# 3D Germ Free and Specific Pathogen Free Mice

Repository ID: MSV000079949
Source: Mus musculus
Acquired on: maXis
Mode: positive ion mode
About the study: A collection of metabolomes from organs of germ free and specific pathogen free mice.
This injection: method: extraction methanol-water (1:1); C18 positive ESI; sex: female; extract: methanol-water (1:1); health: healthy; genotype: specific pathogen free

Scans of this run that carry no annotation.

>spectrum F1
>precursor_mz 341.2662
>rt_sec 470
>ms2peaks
72.103 [4]
103.993 [8]
133.103 [4]
137.098 [4]
143.085 [6]
164.921 [5]
188.041 [9]
226.133 [7]
240.232 [6]
269.229 [5]
278.256 [7]
296.296 [5]
296.350 [7]
341.264 [100]
$$$$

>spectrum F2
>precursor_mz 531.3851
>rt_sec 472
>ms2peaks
85.113 [9]
143.020 [22]
144.021 [9]
175.032 [8]
195.000 [7]
233.130 [9]
244.138 [7]
289.110 [8]
321.262 [6]
343.282 [8]
405.074 [7]
437.205 [8]
438.195 [8]
531.386 [100]
$$$$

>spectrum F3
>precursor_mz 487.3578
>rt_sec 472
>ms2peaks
109.076 [8]
110.075 [9]
193.088 [8]
194.110 [11]
225.121 [10]
237.056 [8]
252.059 [10]
284.260 [8]
300.041 [9]
305.311 [9]
366.287 [9]
459.341 [10]
478.335 [9]
487.361 [100]
$$$$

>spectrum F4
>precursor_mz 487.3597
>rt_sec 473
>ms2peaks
91.064 [8]
133.003 [9]
207.067 [8]
221.080 [8]
297.241 [8]
315.117 [8]
329.173 [8]
344.226 [8]
345.245 [9]
415.239 [10]
427.197 [12]
461.807 [8]
485.298 [8]
487.360 [100]
$$$$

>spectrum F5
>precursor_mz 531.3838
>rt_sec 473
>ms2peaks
143.017 [9]
164.926 [8]
211.146 [8]
220.133 [14]
246.195 [9]
257.730 [9]
262.140 [9]
278.127 [9]
317.199 [9]
365.191 [11]
381.224 [10]
474.261 [9]
529.395 [9]
531.383 [100]
$$$$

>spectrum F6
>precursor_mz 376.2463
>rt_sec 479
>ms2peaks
68.003 [10]
71.931 [11]
115.064 [9]
129.080 [9]
136.122 [14]
143.089 [28]
164.110 [8]
182.122 [8]
199.118 [14]
230.063 [9]
231.095 [8]
264.124 [48]
316.227 [24]
376.244 [100]
$$$$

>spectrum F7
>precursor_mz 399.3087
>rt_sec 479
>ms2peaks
81.080 [7]
95.101 [6]
164.116 [6]
207.118 [6]
219.037 [6]
221.166 [6]
235.126 [6]
264.272 [6]
296.288 [10]
297.316 [7]
311.725 [8]
319.945 [6]
397.240 [12]
399.308 [100]
$$$$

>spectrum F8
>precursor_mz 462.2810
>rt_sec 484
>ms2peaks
92.055 [15]
147.119 [18]
161.142 [15]
162.134 [19]
191.131 [22]
208.131 [19]
227.151 [15]
269.196 [15]
274.110 [14]
290.145 [27]
343.218 [16]
402.258 [34]
404.266 [17]
462.280 [100]
$$$$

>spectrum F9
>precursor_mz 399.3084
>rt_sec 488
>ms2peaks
88.079 [10]
99.050 [11]
169.052 [15]
203.184 [10]
215.156 [10]
270.110 [11]
285.115 [23]
285.263 [11]
296.293 [16]
339.221 [11]
341.204 [11]
355.212 [11]
397.233 [19]
399.309 [100]
$$$$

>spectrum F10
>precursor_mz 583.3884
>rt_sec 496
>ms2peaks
106.076 [18]
135.124 [18]
175.138 [17]
186.127 [18]
215.150 [15]
233.178 [18]
282.115 [15]
291.233 [17]
332.205 [16]
395.349 [32]
396.349 [15]
506.392 [15]
562.417 [16]
583.388 [100]
$$$$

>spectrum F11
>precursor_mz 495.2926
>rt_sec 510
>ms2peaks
139.080 [46]
167.073 [60]
184.082 [14]
185.085 [88]
199.119 [14]
207.061 [20]
301.164 [13]
323.148 [20]
324.144 [14]
383.166 [35]
435.270 [58]
436.290 [25]
493.276 [28]
495.290 [100]
$$$$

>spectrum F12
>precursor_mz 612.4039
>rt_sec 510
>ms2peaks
133.108 [11]
140.072 [13]
157.107 [12]
175.166 [13]
225.112 [12]
309.173 [12]
334.215 [14]
440.256 [21]
528.333 [16]
552.374 [31]
553.370 [12]
609.350 [18]
610.403 [20]
612.401 [100]
$$$$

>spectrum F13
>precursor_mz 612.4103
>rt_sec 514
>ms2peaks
157.106 [24]
164.932 [11]
233.175 [11]
265.252 [10]
273.180 [11]
341.194 [10]
343.326 [10]
368.142 [12]
387.240 [11]
389.244 [14]
449.317 [11]
605.426 [10]
609.367 [10]
612.409 [100]
$$$$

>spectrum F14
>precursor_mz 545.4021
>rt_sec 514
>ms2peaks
101.070 [11]
126.065 [10]
163.053 [10]
185.076 [9]
205.019 [9]
252.214 [10]
314.215 [9]
327.078 [10]
331.124 [11]
391.130 [8]
417.255 [9]
471.262 [8]
501.396 [8]
545.402 [100]
$$$$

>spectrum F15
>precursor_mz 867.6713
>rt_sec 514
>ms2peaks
156.824 [11]
184.078 [23]
278.207 [13]
481.252 [11]
505.124 [13]
519.318 [11]
534.307 [13]
536.794 [11]
537.259 [10]
537.395 [100]
538.393 [28]
538.455 [14]
539.397 [21]
686.504 [11]
$$$$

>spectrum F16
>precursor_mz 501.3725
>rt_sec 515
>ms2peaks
114.896 [8]
121.074 [10]
180.134 [9]
193.090 [10]
195.069 [21]
197.085 [9]
238.141 [9]
282.280 [9]
283.261 [8]
439.315 [9]
454.303 [9]
483.234 [11]
486.241 [10]
501.375 [100]
$$$$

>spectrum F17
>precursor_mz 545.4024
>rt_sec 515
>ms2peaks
115.081 [12]
215.180 [9]
217.185 [9]
290.169 [9]
294.185 [10]
301.092 [9]
305.033 [9]
323.180 [11]
332.243 [10]
387.177 [10]
400.316 [9]
411.429 [12]
455.859 [11]
545.401 [100]
$$$$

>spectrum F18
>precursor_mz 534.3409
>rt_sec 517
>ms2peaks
95.097 [14]
143.020 [12]
184.973 [10]
222.114 [16]
267.126 [18]
302.183 [12]
344.731 [10]
422.214 [33]
423.214 [22]
424.301 [10]
475.310 [14]
478.284 [12]
491.131 [11]
534.339 [100]
$$$$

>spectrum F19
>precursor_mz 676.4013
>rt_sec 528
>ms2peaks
123.130 [16]
185.081 [15]
233.158 [28]
249.111 [15]
260.160 [24]
306.172 [35]
359.166 [16]
379.270 [20]
404.686 [18]
505.324 [15]
616.384 [18]
617.412 [22]
619.450 [16]
676.401 [100]
$$$$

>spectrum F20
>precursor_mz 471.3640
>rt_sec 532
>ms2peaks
83.057 [9]
113.003 [8]
134.995 [11]
160.120 [10]
169.028 [8]
184.077 [8]
184.893 [8]
207.181 [8]
267.032 [9]
307.115 [8]
315.195 [8]
341.310 [11]
429.241 [8]
471.364 [100]
$$$$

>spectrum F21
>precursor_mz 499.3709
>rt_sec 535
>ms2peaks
121.111 [17]
163.118 [35]
164.118 [22]
190.126 [42]
208.140 [22]
209.119 [21]
224.153 [16]
234.112 [54]
236.128 [100]
237.131 [35]
252.124 [16]
254.139 [49]
263.164 [17]
497.259 [21]
$$$$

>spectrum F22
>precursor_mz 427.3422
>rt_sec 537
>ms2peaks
81.078 [11]
96.098 [10]
97.110 [12]
114.096 [11]
121.068 [9]
123.088 [15]
147.124 [10]
203.059 [10]
246.192 [10]
258.200 [12]
272.967 [11]
286.847 [10]
324.332 [10]
427.339 [100]
$$$$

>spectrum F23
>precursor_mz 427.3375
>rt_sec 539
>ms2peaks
125.030 [14]
149.055 [13]
156.004 [12]
162.055 [14]
163.112 [12]
174.147 [12]
176.073 [12]
272.327 [13]
320.799 [12]
324.328 [11]
347.164 [16]
403.204 [13]
425.206 [19]
427.337 [100]
$$$$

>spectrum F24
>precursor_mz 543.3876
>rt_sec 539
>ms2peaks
82.955 [12]
164.121 [16]
175.082 [12]
176.992 [11]
239.100 [12]
256.272 [14]
264.123 [17]
320.112 [12]
355.967 [10]
396.277 [11]
417.255 [11]
504.320 [13]
541.687 [13]
543.386 [100]
$$$$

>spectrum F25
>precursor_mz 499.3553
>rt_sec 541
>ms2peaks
87.052 [10]
107.061 [9]
163.124 [8]
199.191 [7]
208.098 [9]
211.030 [7]
325.128 [8]
335.221 [20]
336.221 [10]
360.227 [9]
387.228 [11]
391.175 [8]
442.288 [12]
499.357 [100]
$$$$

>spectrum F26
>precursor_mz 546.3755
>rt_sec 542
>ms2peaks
161.062 [14]
175.135 [13]
189.061 [14]
189.130 [12]
189.182 [15]
217.122 [14]
225.075 [20]
236.129 [12]
254.079 [17]
276.163 [18]
280.925 [12]
434.248 [32]
435.252 [18]
546.375 [100]
$$$$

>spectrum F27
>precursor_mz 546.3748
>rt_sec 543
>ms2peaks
189.127 [8]
207.066 [9]
225.075 [9]
258.146 [11]
276.159 [15]
304.118 [8]
322.128 [10]
377.189 [8]
378.227 [12]
434.249 [50]
434.313 [7]
435.260 [10]
489.322 [12]
546.374 [100]
$$$$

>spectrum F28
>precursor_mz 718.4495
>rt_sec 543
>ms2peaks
117.967 [6]
184.078 [7]
288.164 [8]
352.175 [8]
392.305 [6]
399.209 [9]
546.303 [16]
607.325 [7]
619.381 [9]
657.395 [8]
658.427 [17]
658.502 [8]
715.448 [18]
718.448 [100]
$$$$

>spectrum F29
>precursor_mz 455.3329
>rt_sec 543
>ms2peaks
68.952 [13]
123.042 [10]
137.072 [12]
181.050 [12]
188.073 [11]
196.045 [11]
205.052 [10]
218.202 [13]
230.823 [10]
235.247 [10]
293.129 [13]
331.152 [9]
341.296 [19]
455.335 [100]
$$$$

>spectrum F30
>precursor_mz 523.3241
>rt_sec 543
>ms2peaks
95.876 [14]
140.071 [19]
165.131 [18]
187.153 [13]
197.012 [13]
237.137 [18]
246.117 [14]
264.124 [22]
280.120 [13]
305.161 [14]
411.196 [27]
441.333 [15]
521.311 [15]
523.326 [100]
$$$$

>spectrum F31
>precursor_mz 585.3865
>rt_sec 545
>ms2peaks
171.075 [16]
217.091 [12]
224.101 [14]
263.140 [12]
293.970 [12]
317.186 [34]
335.198 [22]
361.232 [19]
386.196 [13]
421.255 [100]
422.263 [26]
423.261 [17]
525.351 [15]
585.387 [35]
$$$$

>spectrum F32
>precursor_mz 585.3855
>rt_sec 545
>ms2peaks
153.057 [20]
205.172 [11]
206.180 [13]
227.128 [13]
251.132 [12]
289.188 [12]
308.205 [16]
317.184 [33]
335.197 [12]
337.205 [12]
403.260 [11]
421.254 [100]
422.259 [27]
585.387 [51]
$$$$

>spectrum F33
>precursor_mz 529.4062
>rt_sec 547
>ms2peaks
155.079 [13]
183.070 [13]
183.188 [12]
192.141 [17]
207.138 [12]
226.091 [12]
235.129 [12]
313.271 [13]
319.245 [11]
341.087 [13]
413.301 [12]
449.709 [11]
475.344 [11]
529.406 [100]
$$$$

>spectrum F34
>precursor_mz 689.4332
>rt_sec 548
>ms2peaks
133.069 [13]
143.080 [17]
237.117 [13]
283.162 [15]
367.181 [14]
376.256 [13]
381.313 [19]
384.931 [13]
517.291 [15]
607.430 [21]
629.416 [49]
630.421 [19]
687.465 [22]
689.437 [100]
$$$$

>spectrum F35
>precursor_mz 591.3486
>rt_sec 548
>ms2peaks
121.105 [16]
143.028 [17]
177.092 [19]
235.137 [64]
258.154 [20]
263.126 [100]
281.140 [34]
286.143 [27]
322.162 [35]
327.239 [19]
350.163 [16]
531.325 [44]
589.389 [16]
591.350 [97]
$$$$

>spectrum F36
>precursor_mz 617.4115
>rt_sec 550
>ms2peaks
125.104 [18]
168.112 [18]
247.125 [18]
279.159 [24]
319.131 [19]
333.195 [21]
445.267 [32]
505.289 [34]
506.277 [18]
557.390 [28]
558.399 [24]
559.387 [20]
573.474 [20]
617.409 [100]
$$$$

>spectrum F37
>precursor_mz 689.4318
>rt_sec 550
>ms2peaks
184.076 [21]
218.117 [20]
286.920 [17]
302.175 [18]
305.172 [16]
327.220 [20]
382.303 [18]
448.242 [17]
607.423 [20]
608.422 [18]
629.412 [85]
630.416 [24]
686.452 [28]
689.429 [100]
$$$$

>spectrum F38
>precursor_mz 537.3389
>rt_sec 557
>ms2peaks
139.077 [13]
147.049 [12]
175.046 [11]
193.049 [11]
213.079 [33]
214.083 [10]
236.128 [16]
254.139 [10]
282.286 [11]
283.290 [9]
296.152 [9]
311.292 [9]
535.324 [34]
537.339 [100]
$$$$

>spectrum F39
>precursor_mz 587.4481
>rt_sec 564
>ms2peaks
87.051 [12]
190.091 [12]
205.126 [12]
220.068 [13]
296.121 [11]
300.171 [12]
313.211 [12]
349.100 [12]
381.181 [12]
412.303 [15]
413.030 [12]
414.320 [11]
478.237 [13]
587.449 [100]
$$$$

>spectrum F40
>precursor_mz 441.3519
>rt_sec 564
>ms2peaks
87.052 [12]
91.068 [12]
137.010 [14]
145.106 [12]
151.115 [12]
203.048 [14]
205.129 [14]
209.189 [12]
217.879 [13]
279.142 [12]
380.312 [13]
389.339 [15]
439.198 [13]
441.355 [100]
$$$$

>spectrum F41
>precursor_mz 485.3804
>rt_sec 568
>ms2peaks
95.093 [7]
114.094 [7]
127.074 [5]
137.138 [6]
139.116 [7]
159.047 [5]
255.133 [5]
300.199 [6]
308.281 [6]
329.166 [6]
432.256 [6]
460.374 [5]
469.278 [7]
485.379 [100]
$$$$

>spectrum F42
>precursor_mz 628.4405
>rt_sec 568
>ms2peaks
124.047 [14]
173.063 [15]
284.149 [52]
302.165 [20]
308.155 [28]
340.167 [24]
369.233 [16]
396.271 [100]
397.280 [34]
456.294 [28]
476.276 [15]
520.291 [16]
568.419 [32]
625.427 [21]
$$$$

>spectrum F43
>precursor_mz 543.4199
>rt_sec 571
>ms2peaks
155.072 [9]
156.066 [10]
167.111 [7]
183.074 [14]
185.090 [8]
197.082 [7]
202.066 [8]
227.097 [8]
240.121 [9]
258.140 [10]
345.230 [7]
370.259 [25]
482.380 [23]
543.422 [100]
$$$$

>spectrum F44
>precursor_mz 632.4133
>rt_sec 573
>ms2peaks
169.053 [10]
183.078 [9]
209.087 [7]
244.166 [7]
249.118 [10]
280.159 [8]
293.173 [7]
460.269 [7]
520.286 [13]
521.292 [7]
572.395 [28]
573.391 [12]
630.394 [20]
632.413 [100]
$$$$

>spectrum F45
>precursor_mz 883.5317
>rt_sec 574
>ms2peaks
157.131 [11]
184.077 [14]
186.080 [8]
233.127 [9]
404.195 [9]
415.160 [9]
416.184 [11]
437.176 [8]
546.369 [12]
551.357 [16]
564.225 [12]
583.287 [12]
637.287 [12]
883.529 [100]
$$$$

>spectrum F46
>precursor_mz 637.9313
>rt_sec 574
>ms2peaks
168.043 [30]
200.124 [27]
203.132 [37]
211.098 [48]
212.103 [41]
224.016 [30]
251.182 [25]
291.216 [26]
323.139 [24]
339.312 [24]
634.413 [26]
635.371 [41]
635.422 [100]
636.405 [26]
$$$$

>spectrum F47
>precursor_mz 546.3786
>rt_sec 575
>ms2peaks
139.085 [18]
183.072 [18]
185.081 [13]
223.094 [10]
325.089 [20]
432.232 [28]
434.249 [43]
435.246 [12]
437.215 [10]
489.310 [21]
543.420 [22]
544.357 [22]
544.425 [20]
546.374 [100]
$$$$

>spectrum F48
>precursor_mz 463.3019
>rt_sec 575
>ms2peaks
133.094 [18]
174.013 [12]
175.156 [15]
202.994 [13]
205.007 [14]
221.039 [13]
224.197 [13]
339.224 [18]
372.042 [15]
377.294 [14]
396.281 [13]
401.187 [16]
461.457 [17]
463.303 [100]
$$$$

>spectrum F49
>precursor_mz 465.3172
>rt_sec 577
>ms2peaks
97.088 [13]
98.993 [16]
112.908 [13]
121.075 [13]
137.070 [13]
141.058 [32]
151.114 [13]
226.953 [12]
251.210 [16]
292.166 [13]
353.193 [29]
406.307 [13]
463.296 [23]
465.315 [100]
$$$$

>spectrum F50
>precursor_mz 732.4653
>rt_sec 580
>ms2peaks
184.076 [40]
233.154 [8]
306.170 [30]
311.149 [6]
324.182 [10]
346.171 [7]
500.308 [8]
560.307 [8]
672.461 [9]
673.448 [9]
728.988 [7]
730.461 [10]
730.502 [7]
732.464 [100]
$$$$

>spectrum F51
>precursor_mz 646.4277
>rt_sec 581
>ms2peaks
213.221 [14]
223.098 [38]
234.151 [38]
262.143 [15]
264.159 [13]
280.155 [31]
283.117 [20]
532.277 [15]
534.298 [28]
586.404 [28]
587.410 [16]
589.375 [20]
644.409 [31]
646.425 [100]
$$$$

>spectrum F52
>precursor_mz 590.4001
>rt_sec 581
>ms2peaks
99.092 [10]
102.072 [9]
110.891 [10]
216.175 [9]
217.202 [10]
227.133 [10]
261.162 [11]
311.303 [10]
340.833 [9]
402.258 [9]
427.212 [10]
435.776 [10]
478.275 [25]
590.400 [100]
$$$$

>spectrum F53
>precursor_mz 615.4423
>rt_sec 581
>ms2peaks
97.076 [10]
102.082 [10]
109.128 [11]
157.088 [9]
210.087 [11]
228.092 [10]
313.302 [10]
333.163 [10]
413.305 [10]
417.295 [10]
439.292 [12]
445.397 [10]
598.509 [10]
615.443 [100]
$$$$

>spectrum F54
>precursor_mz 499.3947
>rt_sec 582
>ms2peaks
129.055 [6]
153.009 [5]
158.094 [5]
184.891 [7]
210.107 [5]
213.178 [4]
216.181 [7]
253.098 [5]
270.028 [5]
284.813 [6]
464.665 [4]
497.344 [5]
497.836 [5]
499.396 [100]
$$$$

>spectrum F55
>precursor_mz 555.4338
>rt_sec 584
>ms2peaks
150.132 [6]
175.075 [9]
177.089 [10]
181.125 [21]
197.081 [9]
206.121 [6]
208.135 [33]
209.137 [7]
236.130 [100]
237.135 [18]
252.120 [9]
254.138 [18]
334.130 [7]
446.250 [23]
$$$$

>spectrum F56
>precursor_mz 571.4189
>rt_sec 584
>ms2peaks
132.106 [14]
145.070 [15]
163.081 [22]
179.047 [14]
191.068 [15]
208.112 [17]
221.045 [18]
269.105 [15]
309.130 [15]
324.810 [14]
355.289 [16]
569.316 [15]
569.388 [22]
571.420 [100]
$$$$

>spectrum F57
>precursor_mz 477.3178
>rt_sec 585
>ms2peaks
125.064 [12]
153.061 [27]
155.116 [12]
234.173 [13]
309.192 [14]
311.295 [28]
317.231 [12]
365.191 [24]
366.253 [15]
396.669 [14]
470.161 [16]
475.343 [17]
475.408 [25]
477.315 [100]
$$$$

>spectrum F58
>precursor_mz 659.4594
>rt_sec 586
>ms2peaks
87.051 [28]
439.199 [42]
465.330 [50]
495.270 [63]
496.265 [28]
577.461 [47]
578.461 [37]
579.453 [25]
599.442 [100]
600.440 [46]
607.383 [47]
657.363 [64]
657.413 [25]
659.461 [88]
$$$$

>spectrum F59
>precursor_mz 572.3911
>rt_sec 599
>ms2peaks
183.072 [9]
202.128 [13]
204.134 [12]
221.126 [10]
248.128 [35]
266.137 [30]
348.145 [11]
400.249 [11]
458.315 [9]
460.268 [50]
512.368 [21]
513.378 [17]
569.429 [20]
572.391 [100]
$$$$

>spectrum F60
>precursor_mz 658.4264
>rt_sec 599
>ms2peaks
87.054 [15]
136.074 [10]
221.166 [10]
293.217 [10]
413.270 [13]
495.261 [13]
498.338 [10]
551.322 [16]
598.397 [15]
600.437 [11]
607.383 [23]
655.465 [32]
656.464 [16]
658.430 [100]
$$$$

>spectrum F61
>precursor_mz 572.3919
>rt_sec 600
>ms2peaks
190.129 [9]
202.125 [19]
220.139 [14]
248.130 [25]
266.140 [42]
267.139 [10]
331.234 [14]
400.245 [19]
401.244 [17]
460.271 [25]
461.271 [10]
512.369 [27]
513.368 [11]
572.392 [100]
$$$$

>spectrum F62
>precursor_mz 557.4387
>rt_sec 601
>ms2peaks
194.060 [9]
196.054 [10]
205.171 [8]
255.139 [10]
271.176 [13]
276.125 [9]
293.187 [11]
335.198 [13]
386.231 [24]
387.233 [9]
443.295 [9]
498.362 [17]
500.374 [11]
557.438 [100]
$$$$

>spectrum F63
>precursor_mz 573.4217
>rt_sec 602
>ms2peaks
177.093 [30]
178.088 [10]
247.107 [25]
248.124 [8]
266.135 [9]
331.231 [10]
349.171 [10]
359.226 [9]
377.243 [11]
443.302 [11]
460.217 [8]
461.298 [17]
462.301 [9]
573.423 [100]
$$$$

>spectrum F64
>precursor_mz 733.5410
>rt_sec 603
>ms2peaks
150.061 [8]
184.077 [30]
185.081 [8]
216.929 [9]
341.193 [9]
357.250 [8]
448.289 [8]
572.390 [8]
607.380 [10]
608.427 [8]
689.445 [9]
694.401 [8]
730.486 [9]
733.539 [100]
$$$$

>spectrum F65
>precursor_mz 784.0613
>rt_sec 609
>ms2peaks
99.090 [19]
101.104 [23]
117.099 [36]
118.129 [16]
124.093 [100]
159.150 [17]
175.134 [53]
184.076 [18]
186.127 [37]
214.137 [16]
215.146 [59]
291.221 [29]
621.421 [15]
664.459 [21]
$$$$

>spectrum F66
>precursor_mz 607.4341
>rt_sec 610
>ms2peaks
217.121 [17]
235.132 [20]
258.152 [19]
276.159 [32]
283.781 [15]
304.156 [36]
306.322 [15]
322.165 [100]
323.164 [16]
364.175 [19]
364.236 [20]
434.286 [33]
494.308 [17]
607.433 [69]
$$$$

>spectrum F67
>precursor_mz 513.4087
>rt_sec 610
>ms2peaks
89.069 [7]
93.076 [7]
111.124 [5]
161.132 [5]
176.075 [5]
196.162 [6]
243.141 [5]
255.278 [5]
257.270 [5]
302.151 [6]
381.805 [6]
457.400 [6]
481.582 [5]
513.410 [100]
$$$$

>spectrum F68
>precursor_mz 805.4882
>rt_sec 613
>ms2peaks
149.065 [23]
205.127 [19]
415.174 [100]
416.181 [31]
471.237 [81]
472.240 [27]
527.298 [84]
528.301 [37]
563.230 [34]
581.242 [23]
619.288 [24]
637.301 [25]
732.426 [19]
803.557 [13]
$$$$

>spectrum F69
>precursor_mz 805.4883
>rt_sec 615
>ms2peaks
157.111 [14]
184.076 [14]
215.145 [13]
290.220 [13]
415.176 [85]
416.177 [45]
471.238 [100]
472.238 [22]
527.296 [68]
528.306 [16]
563.225 [22]
581.237 [33]
675.342 [15]
731.419 [19]
$$$$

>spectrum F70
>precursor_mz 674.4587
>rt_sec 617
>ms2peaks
164.108 [26]
179.112 [25]
266.143 [23]
280.160 [23]
293.173 [30]
294.132 [53]
312.139 [29]
335.218 [54]
336.229 [27]
391.281 [24]
421.255 [26]
503.346 [21]
672.484 [23]
674.461 [100]
$$$$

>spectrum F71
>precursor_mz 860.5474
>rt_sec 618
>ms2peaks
162.070 [9]
184.128 [12]
190.908 [10]
257.102 [9]
275.161 [9]
314.182 [9]
415.174 [21]
416.232 [11]
471.231 [13]
637.298 [9]
800.528 [13]
856.579 [9]
858.534 [22]
860.550 [100]
$$$$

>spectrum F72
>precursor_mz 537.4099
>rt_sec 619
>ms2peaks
157.086 [13]
175.019 [11]
215.179 [11]
268.300 [11]
282.275 [25]
283.279 [13]
287.176 [12]
299.307 [11]
308.993 [13]
311.303 [11]
381.807 [12]
423.355 [11]
472.807 [11]
537.410 [100]
$$$$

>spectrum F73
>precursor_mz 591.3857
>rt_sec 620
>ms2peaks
177.092 [14]
178.094 [13]
193.054 [9]
193.122 [11]
211.062 [37]
213.077 [11]
310.311 [33]
419.240 [21]
479.260 [33]
480.263 [9]
531.356 [17]
533.380 [13]
589.435 [11]
591.384 [100]
$$$$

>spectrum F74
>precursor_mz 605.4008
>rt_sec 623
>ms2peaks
139.081 [15]
170.956 [18]
225.076 [18]
226.076 [17]
227.132 [17]
276.948 [16]
280.156 [16]
421.258 [16]
493.281 [33]
493.412 [15]
602.432 [32]
602.473 [20]
603.410 [32]
605.401 [100]
$$$$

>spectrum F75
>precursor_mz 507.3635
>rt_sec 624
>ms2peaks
143.018 [11]
159.117 [10]
166.100 [12]
221.163 [12]
285.814 [11]
339.177 [16]
367.177 [13]
387.247 [10]
395.238 [21]
459.388 [10]
468.344 [11]
504.282 [11]
505.349 [15]
507.363 [100]
$$$$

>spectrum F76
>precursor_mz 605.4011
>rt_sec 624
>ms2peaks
119.081 [12]
188.068 [15]
216.143 [13]
297.212 [13]
308.143 [27]
335.263 [13]
363.268 [13]
381.157 [14]
490.320 [13]
493.276 [31]
547.392 [16]
602.440 [15]
603.415 [35]
605.403 [100]
$$$$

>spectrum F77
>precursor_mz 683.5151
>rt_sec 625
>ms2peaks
216.142 [34]
244.134 [57]
251.094 [41]
262.144 [53]
272.136 [33]
280.150 [34]
290.139 [43]
306.132 [42]
308.153 [100]
365.218 [37]
382.225 [45]
519.367 [70]
574.334 [34]
628.456 [48]
$$$$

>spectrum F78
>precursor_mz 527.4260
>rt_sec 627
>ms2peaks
113.138 [13]
133.097 [12]
147.006 [11]
209.151 [13]
336.174 [13]
349.225 [12]
359.934 [13]
391.106 [15]
391.283 [12]
456.321 [12]
473.425 [12]
525.283 [15]
525.401 [16]
527.426 [100]
$$$$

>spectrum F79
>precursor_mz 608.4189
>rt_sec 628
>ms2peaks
220.144 [26]
221.046 [45]
225.081 [51]
239.057 [29]
381.150 [26]
433.252 [28]
435.266 [27]
493.270 [45]
494.280 [31]
495.287 [50]
546.387 [29]
605.402 [94]
606.404 [100]
608.420 [68]
$$$$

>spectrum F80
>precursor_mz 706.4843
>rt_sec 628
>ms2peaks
124.093 [11]
200.095 [13]
209.117 [12]
235.162 [11]
247.166 [11]
262.143 [11]
279.126 [11]
285.266 [11]
607.392 [20]
646.468 [29]
647.461 [19]
703.688 [11]
704.405 [15]
706.483 [100]
$$$$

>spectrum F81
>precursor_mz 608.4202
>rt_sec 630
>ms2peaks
149.063 [21]
212.085 [18]
221.048 [46]
225.075 [22]
227.094 [25]
239.060 [38]
469.360 [20]
493.275 [20]
495.292 [51]
502.437 [19]
605.397 [87]
605.453 [20]
606.401 [35]
608.421 [100]
$$$$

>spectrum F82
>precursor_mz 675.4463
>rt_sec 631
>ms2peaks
81.085 [31]
87.052 [38]
99.090 [32]
107.972 [31]
177.120 [31]
200.121 [34]
206.138 [36]
215.163 [38]
235.168 [31]
363.188 [45]
419.241 [33]
488.920 [32]
663.443 [31]
673.521 [100]
$$$$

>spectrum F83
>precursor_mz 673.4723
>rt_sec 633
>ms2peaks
101.105 [67]
106.958 [55]
157.124 [100]
195.992 [55]
234.190 [53]
235.163 [56]
242.296 [55]
413.074 [53]
415.493 [72]
447.345 [96]
506.400 [67]
561.370 [59]
561.883 [62]
608.411 [54]
$$$$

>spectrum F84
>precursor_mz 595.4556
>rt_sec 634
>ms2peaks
117.099 [13]
218.111 [12]
225.074 [12]
255.152 [11]
264.128 [13]
302.819 [13]
310.312 [22]
313.197 [21]
327.344 [12]
328.350 [13]
329.260 [14]
369.157 [11]
370.935 [12]
595.453 [100]
$$$$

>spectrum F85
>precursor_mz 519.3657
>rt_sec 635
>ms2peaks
90.981 [12]
155.104 [12]
195.928 [12]
209.114 [12]
232.109 [16]
281.302 [14]
284.009 [12]
285.865 [12]
295.124 [12]
407.241 [38]
408.239 [15]
427.394 [14]
517.379 [28]
519.367 [100]
$$$$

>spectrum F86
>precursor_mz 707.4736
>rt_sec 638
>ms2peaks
146.917 [15]
193.098 [16]
209.126 [15]
261.104 [15]
551.331 [33]
607.383 [17]
625.473 [17]
646.463 [27]
647.469 [23]
663.452 [18]
704.477 [18]
705.433 [17]
705.473 [25]
707.477 [100]
$$$$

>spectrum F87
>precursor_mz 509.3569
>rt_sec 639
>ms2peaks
239.098 [12]
276.211 [11]
283.182 [10]
294.185 [11]
358.138 [12]
371.260 [23]
381.327 [11]
381.806 [16]
469.329 [15]
474.741 [11]
491.474 [11]
506.965 [11]
507.339 [12]
509.362 [100]
$$$$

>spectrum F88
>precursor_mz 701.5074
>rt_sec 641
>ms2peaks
108.094 [10]
175.129 [12]
206.141 [15]
229.159 [11]
252.772 [12]
284.816 [18]
355.052 [11]
375.191 [18]
459.323 [12]
589.384 [18]
648.527 [11]
681.434 [13]
698.448 [14]
701.499 [100]
$$$$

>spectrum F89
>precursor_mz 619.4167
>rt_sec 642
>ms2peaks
61.002 [10]
90.985 [10]
145.120 [10]
332.144 [11]
492.560 [13]
507.290 [12]
508.290 [12]
533.243 [12]
560.438 [10]
563.365 [11]
616.572 [13]
616.662 [12]
617.408 [23]
619.415 [100]
$$$$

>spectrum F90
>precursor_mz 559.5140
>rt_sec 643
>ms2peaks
117.094 [9]
206.895 [8]
269.069 [8]
274.117 [8]
278.916 [8]
281.175 [8]
281.202 [7]
369.317 [7]
391.153 [7]
424.173 [7]
460.355 [9]
557.355 [7]
557.427 [20]
559.513 [100]
$$$$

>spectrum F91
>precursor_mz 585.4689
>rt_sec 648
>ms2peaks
50.977 [7]
190.903 [7]
282.282 [10]
299.311 [8]
313.014 [7]
320.991 [7]
359.226 [8]
395.241 [7]
414.964 [7]
447.377 [7]
457.316 [7]
582.875 [11]
583.450 [10]
585.468 [100]
$$$$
